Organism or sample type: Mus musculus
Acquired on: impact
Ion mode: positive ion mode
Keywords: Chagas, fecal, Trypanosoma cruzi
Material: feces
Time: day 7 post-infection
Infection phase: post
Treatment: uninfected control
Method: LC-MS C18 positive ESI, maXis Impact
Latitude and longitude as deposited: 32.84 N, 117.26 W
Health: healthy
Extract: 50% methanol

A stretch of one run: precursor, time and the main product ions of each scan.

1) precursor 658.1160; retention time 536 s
strong [over 10%]: m/z 117.0963 / 133.0907 / 175.1371 / 505.3377 / 447.2941 / 233.1771 / 389.2553 / 166.0954 / 144.0826 / 177.1169 / 563.3785 / 99.0866 / 157.1259 / 115.0804

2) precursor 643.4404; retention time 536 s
strong [over 10%]: m/z 117.0960 / 640.4216 / 133.0909 / 389.2533 / 447.2943 / 505.3355 / 177.1178 / 640.0851 / 621.4186 / 233.1784 / 563.3739 / 157.1269 / 175.1352 / 89.0643

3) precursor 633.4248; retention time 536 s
weak [up to 10%]: m/z 447.2898 / 407.1928 / 133.0910 / 621.4229 / 87.0509
strong [over 10%]: m/z 630.4167 / 630.0814 / 630.7529 / 117.0967 / 631.0835 / 389.2540 / 631.4181 / 505.3330 / 175.1376

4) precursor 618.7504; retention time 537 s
strong [over 10%]: m/z 615.7397 / 117.0964 / 447.2923 / 615.4044 / 389.2527 / 175.1376 / 421.2067 / 99.0862 / 616.0742 / 363.1658 / 563.3792 / 505.3342 / 87.0503 / 133.0913

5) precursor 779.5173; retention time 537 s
weak [up to 10%]: m/z 117.0961 / 175.1368 / 447.2961 / 233.1794 / 505.3358 / 389.2527 / 186.1277 / 99.0861 / 723.4598 / 331.2119 / 157.1269 / 491.2862 / 563.3766
strong [over 10%]: m/z 779.5172

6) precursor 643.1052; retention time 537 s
strong [over 10%]: m/z 117.0966 / 175.1373 / 447.2926 / 389.2536 / 133.0910 / 505.3363 / 640.4191 / 115.0793 / 640.0850 / 563.3790 / 611.3647 / 621.4215 / 177.1173 / 99.0863

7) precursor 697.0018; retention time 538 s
strong [over 10%]: m/z 117.0961 / 175.1374 / 389.2547 / 447.2950 / 505.3353 / 563.3766 / 233.1785 / 679.4570 / 621.4114 / 99.0860 / 331.2125 / 115.0801 / 186.1277 / 157.1085

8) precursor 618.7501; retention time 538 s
weak [up to 10%]: m/z 421.2081 / 616.7417 / 563.3788 / 133.0897 / 157.1272 / 313.1994
strong [over 10%]: m/z 615.7407 / 615.4054 / 616.0759 / 616.4070 / 117.0959 / 389.2550 / 447.2959 / 505.3325

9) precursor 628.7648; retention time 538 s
strong [over 10%]: m/z 117.0950 / 447.2911 / 389.2540 / 175.1364 / 625.4099 / 505.3344 / 133.0903 / 115.0805 / 625.7448 / 157.1266 / 177.1168 / 99.0844 / 87.0490 / 405.2507

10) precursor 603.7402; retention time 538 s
strong [over 10%]: m/z 600.7307 / 117.0964 / 601.0681 / 601.3956 / 447.2938 / 389.2549 / 175.1381 / 331.2089 / 505.3348 / 313.2031 / 157.1267 / 435.2239 / 551.3062 / 563.3782

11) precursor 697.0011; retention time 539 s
strong [over 10%]: m/z 117.0965 / 175.1372 / 447.2971 / 389.2517 / 505.3351 / 693.4536 / 563.3782 / 693.7921 / 621.4217 / 157.1258 / 233.1787 / 679.4594 / 331.2141 / 694.1276

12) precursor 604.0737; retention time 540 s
strong [over 10%]: m/z 601.0633 / 600.7281 / 601.4028 / 117.0959 / 447.2933 / 175.1382 / 389.2540 / 601.7386 / 563.3743 / 87.0495 / 505.3333 / 103.0435 / 377.1771 / 432.2532

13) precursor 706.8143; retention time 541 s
strong [over 10%]: m/z 117.0966 / 133.0903 / 175.1375 / 99.0861 / 177.1172 / 115.0806 / 670.4600 / 89.0640 / 157.1286 / 703.7936 / 649.1031 / 144.0813 / 233.1801 / 563.3737

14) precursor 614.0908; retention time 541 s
strong [over 10%]: m/z 611.3933 / 447.2917 / 117.0962 / 389.2505 / 175.1365 / 611.8960 / 133.0912 / 563.3782 / 505.3379 / 355.0728 / 157.1264 / 331.2119 / 581.3482 / 610.7366

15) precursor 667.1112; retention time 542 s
strong [over 10%]: m/z 664.4387 / 117.0956 / 664.1031 / 115.0813 / 133.0913 / 175.1364 / 664.7667 / 103.0451 / 447.2890 / 505.3312 / 99.0853 / 177.1150 / 89.0646 / 389.2524

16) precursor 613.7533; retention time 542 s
strong [over 10%]: m/z 447.2922 / 389.2520 / 117.0964 / 611.3883 / 175.1359 / 505.3318 / 611.8927 / 313.2009 / 563.3771 / 133.0907 / 581.3528 / 349.1887 / 99.0856 / 87.0500

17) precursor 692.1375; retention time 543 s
strong [over 10%]: m/z 117.0959 / 175.1367 / 133.0912 / 689.1132 / 115.0802 / 99.0847 / 447.2942 / 689.4500 / 563.3757 / 389.2502 / 177.1161 / 233.1777 / 688.7769 / 621.4183

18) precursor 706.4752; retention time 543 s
strong [over 10%]: m/z 117.0965 / 175.1373 / 133.0904 / 447.2912 / 177.1163 / 703.4570 / 505.3344 / 99.0860 / 115.0809 / 157.1266 / 648.7733 / 649.4414 / 87.0505 / 233.1756

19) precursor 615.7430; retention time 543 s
weak [up to 10%]: m/z 175.1371 / 331.2087 / 133.0905 / 115.0802 / 89.0653 / 313.2015 / 476.2961 / 349.1866
strong [over 10%]: m/z 615.7401 / 389.2517 / 447.2901 / 117.0961 / 505.3313 / 563.3701

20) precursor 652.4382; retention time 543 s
strong [over 10%]: m/z 117.0956 / 649.4155 / 649.7556 / 133.0904 / 650.0886 / 389.2535 / 175.1370 / 233.1810 / 630.4188 / 650.4191 / 447.2999 / 505.3381 / 157.1281 / 89.0645

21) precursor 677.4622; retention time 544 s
strong [over 10%]: m/z 117.0958 / 133.0911 / 175.1374 / 674.4431 / 89.0658 / 157.1275 / 99.0860 / 579.3729 / 393.2080 / 674.7802 / 674.1060 / 87.0502 / 177.1164 / 115.0799

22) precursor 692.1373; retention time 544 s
strong [over 10%]: m/z 117.0962 / 175.1377 / 389.2515 / 133.0909 / 99.0863 / 447.2913 / 505.3343 / 157.1273 / 177.1163 / 688.7825 / 689.1130 / 621.4222 / 89.0642 / 115.0794

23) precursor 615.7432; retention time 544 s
weak [up to 10%]: m/z 133.0903 / 581.3522 / 313.2037 / 371.2434 / 349.1850 / 534.3413 / 476.2994
strong [over 10%]: m/z 615.7420 / 175.1369 / 389.2512 / 505.3311 / 117.0960 / 447.2920 / 563.3761

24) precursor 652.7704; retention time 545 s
strong [over 10%]: m/z 649.7587 / 649.4316 / 650.0987 / 117.0955 / 115.0808 / 650.4272 / 175.1362 / 389.2491 / 157.1256 / 447.2909 / 621.4220 / 563.3740 / 630.4188 / 650.7449

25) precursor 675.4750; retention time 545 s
strong [over 10%]: m/z 133.0901 / 117.0957 / 175.1369 / 673.4401 / 177.1167 / 673.7735 / 89.0640 / 157.1267 / 233.1785 / 99.0855 / 505.3323 / 115.0805 / 87.0508 / 421.2437

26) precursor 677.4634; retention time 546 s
strong [over 10%]: m/z 117.0966 / 133.0908 / 175.1374 / 389.2526 / 674.4473 / 115.0803 / 177.1171 / 505.3378 / 144.0840 / 233.1776 / 405.2500 / 447.2912 / 89.0657 / 157.1265

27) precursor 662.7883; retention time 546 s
strong [over 10%]: m/z 117.0961 / 133.0906 / 175.1368 / 99.0860 / 659.7620 / 447.2943 / 659.4306 / 177.1163 / 563.3793 / 389.2535 / 660.0979 / 89.0664 / 157.1273 / 621.4081

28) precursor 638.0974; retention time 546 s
strong [over 10%]: m/z 635.0853 / 634.7562 / 117.0966 / 175.1374 / 635.4197 / 389.2538 / 505.3317 / 447.2967 / 87.0499 / 133.0898 / 635.1517 / 157.1289 / 635.7546 / 454.2640

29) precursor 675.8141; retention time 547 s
strong [over 10%]: m/z 117.0961 / 673.4351 / 133.0909 / 175.1376 / 505.3340 / 389.2547 / 674.1065 / 447.2930 / 177.1165 / 89.0648 / 673.7686 / 115.0811 / 563.3770 / 621.4174

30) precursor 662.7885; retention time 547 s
strong [over 10%]: m/z 117.0967 / 175.1375 / 133.0908 / 447.2963 / 659.4406 / 99.0862 / 157.1280 / 563.3782 / 177.1161 / 505.3354 / 389.2527 / 659.7651 / 233.1766 / 89.0654
